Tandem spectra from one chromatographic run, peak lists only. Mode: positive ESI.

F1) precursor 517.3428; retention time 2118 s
405.3095/57;443.3669/124;461.3467/1000;499.4520/110

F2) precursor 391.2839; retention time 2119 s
113.0814/258;148.9749/852;166.9845/194;261.1429/197;279.1115/1000;279.7327/49

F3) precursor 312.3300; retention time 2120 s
311.2926/52;311.3158/105;312.1734/5;312.1861/6;312.2059/6;312.2205/7;312.2583/25;312.2793/31;312.3257/1000;312.3616/394

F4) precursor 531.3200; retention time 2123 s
209.1277/87;213.0301/51;292.2011/1000;293.2044/193;363.1646/223;419.1968/837;447.3551/91;456.3567/125;475.2585/300;512.4194/322
513.4227/146

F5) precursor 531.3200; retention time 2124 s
419.2745/87;475.3484/1000;513.5250/44

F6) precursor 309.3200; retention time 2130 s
81.0489/153;95.0664/175;109.0730/186;111.1156/106;141.1599/67;165.1727/132;173.1680/41;179.2080/63;193.2162/103;207.2081/146
207.9709/40;221.0686/119;235.2170/71;239.2558/76;249.1938/51;251.2801/115;253.2675/103;263.3006/169;267.2171/121;273.2398/130
291.2950/1000

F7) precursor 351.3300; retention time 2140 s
123.1167/57;137.1788/49;165.1332/61;179.1410/75;193.2491/64;197.2074/70;211.1913/58;221.2278/60;225.1592/69;235.2174/59
239.2036/88;249.2365/111;253.2109/64;267.2408/93;281.3294/68;295.2596/73;305.3217/166;315.3936/99;321.3892/181;333.3274/1000

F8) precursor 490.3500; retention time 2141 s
273.0524/234;324.3963/88;329.2256/101;430.3350/40;431.4870/47;433.4694/76;434.3193/126;455.3198/158;471.7604/57;472.5409/287
473.3772/1000

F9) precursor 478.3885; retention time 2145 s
320.3588/54;364.3442/64;365.3745/152;384.9009/48;389.7414/43;391.3595/62;404.4173/54;418.3999/106;419.4062/49;420.4562/95
421.3795/51;422.4221/46;431.5086/49;432.4916/77;436.4511/62;442.7568/85;443.4898/96;446.4467/61;450.7794/78;460.4618/1000
461.3698/670;461.9699/50

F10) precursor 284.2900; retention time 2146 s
89.0120/52;145.0864/66;166.1544/80;178.1867/42;189.0999/53;190.1064/53;214.2192/79;214.8713/47;220.2142/45;222.9970/190
224.1608/432;225.1620/102;237.9452/147;242.2148/215;243.1302/76;248.2772/146;249.2036/120;256.2737/103;266.2253/1000;267.1817/732
267.8253/103

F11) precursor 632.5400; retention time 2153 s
477.4964/155;478.4977/93;518.4893/84;519.5106/649;520.4689/1000;521.0966/51

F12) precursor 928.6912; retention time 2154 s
227.1947/1000;271.2137/51;359.2755/62;911.6995/122

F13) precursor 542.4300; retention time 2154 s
123.1166/260;124.1199/138;125.1232/24;283.2625/23;284.2658/39;300.2901/22;301.2931/41;302.2949/34;340.3204/249;341.3234/490
342.3263/513;368.3418/29;542.4300/1000

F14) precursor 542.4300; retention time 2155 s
284.2739/43;340.3615/495;341.3433/1000;342.3221/478

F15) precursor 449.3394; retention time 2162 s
361.3919/42;375.2982/44;389.3084/219;391.4507/99;393.3014/104;407.4163/59;417.4760/45;431.4595/1000;432.4160/88;433.1446/50

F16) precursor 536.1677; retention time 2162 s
104.1068/40;149.0445/527;167.0551/158;221.0836/116;223.0630/105;239.0942/71;281.0505/614;299.0611/1000;326.9647/48;341.0172/90
344.9754/212;359.0277/177;415.0356/475

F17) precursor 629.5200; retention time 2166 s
431.4265/195;461.3922/41;487.5824/75;517.4987/1000;518.5263/100;543.5562/234;599.6740/46;611.5843/57

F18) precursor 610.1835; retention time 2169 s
149.0445/157;167.0551/47;221.0836/253;239.0943/162;281.0505/127;285.0091/262;299.0611/208;344.9756/44;355.0691/1000;400.9839/112
415.0356/103;418.9944/71

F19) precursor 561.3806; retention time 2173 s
462.4809/66;473.5011/85;484.7722/52;487.4883/74;499.5776/51;500.7473/58;501.5153/272;502.4195/102;503.5150/258;505.4727/158
515.6237/86;516.6934/88;517.8115/80;519.5308/63;525.3694/152;526.4468/64;529.6334/52;542.6135/164;543.4982/1000;544.3751/267
545.2339/58;553.2544/56

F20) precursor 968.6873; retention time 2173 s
171.1374/205;227.1997/1000;255.2309/41;283.2623/204

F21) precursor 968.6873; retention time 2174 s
227.1999/1000;255.3221/41;283.2859/361;359.3592/43;950.9404/90;951.8588/218

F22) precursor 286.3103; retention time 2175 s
268.2992/104;286.3095/1000

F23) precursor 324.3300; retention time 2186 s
156.1602/42;184.1861/56;212.2445/67;226.2077/90;240.2929/61;254.3000/51;282.3301/208;289.2912/548;306.2880/127;307.2900/1000

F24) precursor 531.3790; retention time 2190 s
95.0855/45;109.1013/44;123.1166/44;227.0828/93;292.2027/40;321.1242/181;363.1385/86;377.1868/1000;419.1969/233;433.2485/210
475.2590/44

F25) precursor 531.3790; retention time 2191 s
419.3064/70;473.5243/57;475.3321/1000;476.0846/55;489.4249/49;495.4853/45;513.4957/280;514.4658/58

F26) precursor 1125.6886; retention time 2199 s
596.4618/328;603.7539/439;681.7277/312;703.7389/326;744.3431/486;770.5767/414;792.3608/805;800.0736/283;838.0457/487;853.6797/500
899.9857/749;931.6487/485;966.0559/410;1011.8186/520;1035.7355/430;1037.6552/621;1062.8210/360;1079.8359/463;1082.1334/279;1093.8831/363
1108.0414/1000;1108.9121/608

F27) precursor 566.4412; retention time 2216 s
309.3165/71;311.3566/57;366.4155/170;369.4530/550;445.3575/79;479.3516/85;492.6686/87;503.3121/82;505.9535/69;506.5786/141
507.4021/80;508.5356/121;509.5414/66;510.6870/56;520.5179/65;521.5433/131;530.4599/152;531.4888/243;534.5086/92;548.4974/1000
549.5146/984;557.5973/58

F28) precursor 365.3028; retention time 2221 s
123.0899/67;137.0948/60;151.1433/45;155.1782/42;179.1442/72;197.2024/58;207.1965/46;211.1508/61;239.2299/92;253.2957/51
267.3048/53;277.3186/50;281.2501/83;295.3138/78;305.3618/51;307.2629/109;309.3237/153;319.3984/78;323.2809/59;329.3965/229
347.2979/1000;348.3367/79

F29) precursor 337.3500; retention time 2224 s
111.1137/86;125.1695/61;137.1448/71;139.1379/50;151.1771/184;207.2627/45;211.2073/43;221.2792/42;225.2490/41;237.2953/53
291.3510/68;301.3247/109;319.3010/1000;320.3225/125

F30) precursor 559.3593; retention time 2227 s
291.3520/60;419.4197/62;429.4376/57;447.4785/73;473.5368/58;475.4630/96;485.3965/59;499.4799/157;500.5938/112;501.8080/180
502.4525/108;503.4340/1000;515.4444/102;523.6190/118;524.5328/64;527.5336/74;531.6231/59;540.5745/238;541.5456/834;542.5204/365
543.4836/66;550.7266/67

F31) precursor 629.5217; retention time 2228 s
363.2736/19;431.3355/190;461.3336/28;475.3978/73;487.3980/28;517.3961/366;543.4601/71;614.4972/17;629.5202/1000

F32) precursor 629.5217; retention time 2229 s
431.4153/213;461.4064/56;475.4878/57;487.4807/82;517.4539/1000;518.1104/40;543.5279/157

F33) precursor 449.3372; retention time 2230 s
123.0793/67;373.4276/47;389.3358/155;393.4250/47;403.4092/49;404.6727/63;413.4713/148;419.3905/65;430.8214/106;431.4864/1000
432.3194/90;433.3204/73

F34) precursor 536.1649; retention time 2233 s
147.0652/45;149.0444/645;167.0550/185;221.0836/111;223.0628/91;225.0423/80;239.0942/80;281.0504/596;299.0609/1000;326.9648/79
341.0167/69;344.9753/313;359.0276/141;415.0353/192

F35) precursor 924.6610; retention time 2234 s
171.1374/161;227.1998/1000;283.2626/159

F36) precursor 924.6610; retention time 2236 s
227.1320/1000;255.2161/59;283.2066/269;906.6564/103;907.7191/188

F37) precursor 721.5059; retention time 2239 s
184.0479/232;468.4215/108;533.4542/95;571.5626/1000;597.6849/165;606.8047/87;623.6094/126;627.5258/89;633.6368/104;645.8104/94
647.6959/113;657.5809/152;660.5742/120;661.6632/440;662.7405/179;663.7112/328;685.6697/250;686.8894/110;702.7767/377;703.7389/974
704.7469/159;712.4960/100

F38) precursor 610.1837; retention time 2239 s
149.0444/163;167.0550/51;221.0836/248;239.0941/162;281.0504/124;285.0089/269;299.0610/214;344.9753/44;355.0688/1000;400.9835/102
415.0354/95;418.9941/75

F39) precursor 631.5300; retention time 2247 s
432.4004/128;433.4207/117;476.4618/67;477.4768/62;488.5121/43;489.4730/64;517.5468/91;518.5010/556;519.4709/1000;544.5504/57
545.5493/141

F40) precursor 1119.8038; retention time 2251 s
427.3215/248;571.5864/670;652.2586/195;689.7213/313;702.6921/285;740.4397/297;799.0988/484;799.8765/250;835.5374/242;863.7764/234
898.5231/285;910.1909/262;959.4318/370;1033.7859/333;1044.8645/266;1051.6884/616;1059.9916/457;1075.9412/209;1076.6310/244;1089.4993/235
1101.8613/1000;1102.9746/608

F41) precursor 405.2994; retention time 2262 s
85.0663/242;99.0834/353;113.0953/224;127.0643/332;141.1154/444;149.0029/292;233.2393/71;247.2113/1000;261.1683/463;265.1310/200
275.1181/349;279.1960/292;289.2066/568;293.1337/202;303.2948/84;307.2643/245;321.3007/153;335.4058/124;349.4216/118;369.4178/77
387.3727/928;388.2424/84

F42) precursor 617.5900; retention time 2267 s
227.2231/616;228.2221/140;255.2611/883;320.3571/229;360.2712/37;407.2067/56;485.4247/58;505.4943/49;529.5578/94;533.2781/61
541.6124/43;543.6337/41;555.7861/64;557.0323/52;557.6667/142;559.5263/72;561.5665/140;573.6398/71;581.5490/69;599.5709/705
600.5259/210;617.5860/1000

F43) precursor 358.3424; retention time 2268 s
296.3586/540;298.3414/1000;299.2099/62;313.3612/45;340.3884/855;341.3409/105

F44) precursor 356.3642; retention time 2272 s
104.1321/48;267.1085/55;268.1039/181;269.1381/100;287.1505/41;300.3369/345;310.3602/64;320.3328/73;324.8449/49;328.4082/70
338.4000/1000;339.3779/431

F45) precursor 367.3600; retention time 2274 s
123.1287/92;125.1192/43;137.1046/87;149.1750/73;153.1969/42;165.1907/42;181.1553/64;191.2410/80;205.1875/41;255.2196/55
291.3388/67;309.3208/116;311.2022/410;331.3649/291;339.2837/143;349.3542/1000;350.2530/55;367.3616/375

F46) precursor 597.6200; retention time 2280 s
255.1885/51;298.3040/478;299.3152/1000;300.3124/535;475.4245/50;487.3558/94;489.4154/121;505.4380/104;579.4871/474;580.5596/139

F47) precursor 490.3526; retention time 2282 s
329.3044/188;413.3697/41;432.3978/91;434.3550/57;444.5122/55;447.2102/41;455.3818/302;471.7068/112;472.6823/846;473.4890/1000
481.8233/74

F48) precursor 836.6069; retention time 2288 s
227.1821/1000;487.4041/42;651.6843/101;749.5786/55;819.6973/258

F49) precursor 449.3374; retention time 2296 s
123.1290/40;319.3953/44;389.4430/178;390.4427/45;391.3997/124;393.3239/51;413.4738/60;417.4069/46;419.4665/341;431.4209/1000
432.3878/98;433.1969/55

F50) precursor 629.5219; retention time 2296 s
363.2729/16;431.3352/190;461.3333/27;475.3977/80;487.3980/29;517.3958/375;543.4598/80;614.4965/19;629.5198/1000

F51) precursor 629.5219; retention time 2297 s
431.3939/201;461.3626/46;475.4287/53;487.4232/78;517.4353/1000;543.5432/162;612.5610/46

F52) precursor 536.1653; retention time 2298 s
149.0444/526;167.0550/152;221.0836/105;223.0629/102;239.0940/71;281.0504/625;299.0610/1000;326.9646/50;341.0170/83;344.9755/220
359.0277/154;415.0355/466

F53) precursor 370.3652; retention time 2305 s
314.3235/178;323.3011/73;334.3028/115;335.3560/44;352.3871/1000;353.2937/76

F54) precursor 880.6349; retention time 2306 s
227.1998/1000;283.2719/172;793.6359/58;862.6281/73;863.7346/188

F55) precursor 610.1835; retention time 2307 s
149.0445/256;167.0553/68;221.0836/302;222.0842/172;239.0943/194;240.0951/97;266.9981/50;281.0507/135;282.0511/113;285.0089/367
286.0091/233;299.0611/219;300.0616/185;344.9762/51;355.0690/707;356.0696/1000;400.9839/65;401.9845/156;415.0354/57;416.0365/125
418.9951/51;419.9947/86

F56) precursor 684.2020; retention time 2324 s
149.0445/285;167.0548/83;221.0835/377;223.0630/67;225.0421/315;239.0940/234;281.0506/112;285.0090/193;299.0610/176;341.0169/566
355.0688/637;359.0276/1000;400.9832/115;418.9946/64;429.0878/368;475.0015/53

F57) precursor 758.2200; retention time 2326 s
149.0446/140;167.0552/51;184.0730/1000;221.0836/95;225.0427/81;239.0941/70;281.0507/196;299.0612/345;341.0170/110;355.0690/179
359.0279/206;415.0357/192;429.0878/129;503.1062/60

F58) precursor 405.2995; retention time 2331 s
99.0666/216;112.9695/158;127.1188/154;141.1096/271;149.0038/625;247.0938/1000;261.1278/348;265.2507/92;275.0914/384;279.1727/153
289.1258/646;293.1822/112;307.2067/137;321.3646/102;327.1772/83;345.3652/66;347.3977/102;349.4104/74;359.3366/82;386.6987/162
387.4095/804;388.3223/104

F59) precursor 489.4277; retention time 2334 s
327.3977/52;328.2968/75;376.4084/41;401.2370/82;429.4741/99;432.3680/212;433.3548/935;447.4735/47;471.5160/1000;472.5023/286
480.9040/84

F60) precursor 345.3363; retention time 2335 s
95.0857/694;97.1014/536;106.8890/494;109.1013/962;121.1020/630;123.0418/675;123.0800/550;123.1165/861;135.1166/721;137.1325/582
147.1169/607;149.0594/972;149.1321/661;161.0981/527;163.1108/629;163.1478/871;177.1632/890;187.1115/709;197.0779/648;201.1268/1000
271.1109/698;327.2664/769

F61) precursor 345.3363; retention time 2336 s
93.0434/381;163.1216/64;177.1806/44;239.0888/41;253.2546/55;255.1944/55;261.2625/43;271.2191/64;275.1915/76;285.2037/47
289.2257/78;310.2350/44;315.1517/63;327.3119/1000;328.3234/64;329.0739/73

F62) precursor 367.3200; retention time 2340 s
111.1176/57;123.1099/70;125.1572/55;137.1167/54;149.1513/45;151.0923/50;167.1315/43;191.1683/65;227.2531/44;233.2743/45
267.3139/43;269.3211/76;279.3219/41;291.3230/65;293.1995/44;297.2910/47;307.3140/53;309.2648/76;311.2777/84;331.3381/253
339.4112/79;349.3533/1000

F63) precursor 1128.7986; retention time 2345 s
227.1802/153;255.1971/1000;359.3615/49;387.4094/55;885.8016/43;1111.3995/94;1112.0077/312

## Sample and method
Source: Homo sapiens
MS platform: LTQ Orbitrap Velos
Treatment: icMERS-CoV infection
Material: primary lung fibroblasts
Time: 48 h
Method: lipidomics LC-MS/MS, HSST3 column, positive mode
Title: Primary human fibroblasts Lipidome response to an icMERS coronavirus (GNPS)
